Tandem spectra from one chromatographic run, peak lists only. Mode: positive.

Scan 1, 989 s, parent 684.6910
m/z  Int.
684.6956  100
412.8704  29
629.3992  16
272.1322  13
231.1025  12
459.2550  12
235.0453  12
510.9839  12
597.1116  11
463.8820  11
226.9543  10
226.9452  10
244.9562  10
603.9482  10
650.9932  10
657.3594  10
179.0677  9
411.1233  9
232.0962  9
243.9364  9
265.1582  9
341.0155  9
406.1123  9

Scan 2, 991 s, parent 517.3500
m/z  Int.
158.9716  100
325.0359  91
243.9507  90
315.1097  88
246.1096  85
259.0909  75
243.9422  65
298.0201  62
471.3463  62
118.9752  59
158.9633  59
245.1457  59

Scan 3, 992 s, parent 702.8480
m/z  Int.
226.9528  100
362.9183  41
430.9145  40
362.9352  22
294.9410  8
431.9169  8
363.9241  7
243.9356  7
90.9820  6
498.9063  5
311.9313  4
227.9591  4
380.9159  3
596.3158  3
619.3142  3
158.9583  3
354.8894  3
588.9200  3
413.8937  3
509.9591  3
346.9489  3
445.1060  3
175.9520  2
210.9851  2
428.9138  2
550.9640  2
551.5017  2
374.9978  2
431.0067  2
447.8962  2

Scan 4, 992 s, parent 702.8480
m/z  Int.
430.9135  100
362.9260  99
226.9489  74
226.9604  55
362.9397  33
294.9358  24
243.9394  14
158.9630  13
294.9465  11
379.9107  9
684.7988  8
682.0881  8
688.8446  7
365.8701  7
681.7603  7
702.8574  7
689.8328  7
447.0190  6
498.9352  6
485.4245  5
394.7127  5
414.8447  5
355.0446  5
345.9937  5
447.8948  5
218.9168  4
348.0462  4
473.2970  4
498.9657  4

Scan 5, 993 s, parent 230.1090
m/z  Int.
148.0876  100
189.1145  23
172.0916  13
124.0878  13
149.0751  11
107.0604  11
131.0591  10
102.9560  8
149.0893  6
145.0775  5
172.1004  4
189.9769  3
172.1245  3
80.0459  3
190.1000  3
121.0759  3
104.0489  2
133.0696  2

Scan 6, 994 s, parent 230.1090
m/z  Int.
148.0887  100
102.9553  19
189.1132  19
149.0767  14
145.0764  10
149.0661  9
172.0967  9
107.0660  8
124.9685  7
131.0601  7
124.0896  7
172.0854  6
149.0812  5
190.0994  5
108.0654  5
164.9092  5
67.0593  4
105.0487  4
107.0577  4
113.0708  4
149.0968  4
80.0456  3
123.0977  3
153.0290  3
172.9325  3
190.0850  3
148.9082  3
214.0821  3
160.9196  3
121.0710  3
174.1338  3
103.9650  2
173.0902  2
104.0464  2
147.0943  2
171.1062  2

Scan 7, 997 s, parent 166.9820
m/z  Int.
84.9612  100
84.9548  19
84.9401  16
67.9411  4
85.9627  4
67.9336  4
125.9507  2
132.0367  2

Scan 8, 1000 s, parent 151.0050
m/z  Int.
124.9668  100
68.9838  28
69.9930  20
97.9547  15
98.9648  11
107.0444  10
84.0819  9
134.0900  9
106.0672  6
66.0177  6
98.9534  6

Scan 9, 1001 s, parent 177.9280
m/z  Int.
96.9638  100
96.9374  18
93.9804  16
92.9658  12
78.9545  10
93.0563  8
164.0290  7
55.9381  6
92.0576  5
93.9730  5

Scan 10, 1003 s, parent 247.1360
m/z  Int.
124.0863  100
124.0932  35
120.9583  26
137.9705  18
188.9097  18
148.0838  11
144.9208  10
107.0631  10
148.0952  10
186.9126  9
147.9007  6
206.1796  6
149.0862  5
147.1155  5
93.9743  5
83.0600  5
130.9129  5
165.9026  5
187.8529  5

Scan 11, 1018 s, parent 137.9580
m/z  Int.
55.9358  100
97.9673  12
96.9612  10
119.0702  6
103.0062  6
78.9545  5

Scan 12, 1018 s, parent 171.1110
m/z  Int.
71.9297  100
89.9420  85
72.9389  54
112.9565  19
89.9361  18
112.9637  15
112.9501  7
88.9796  5
113.9681  5
84.9590  4
88.9847  4
88.9526  4
89.0543  4

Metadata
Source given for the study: cover crops
Preparation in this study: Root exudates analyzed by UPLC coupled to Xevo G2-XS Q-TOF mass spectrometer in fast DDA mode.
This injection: material: root exudate
Dataset: CoverCrop RootExudates LCMS/MS DDA
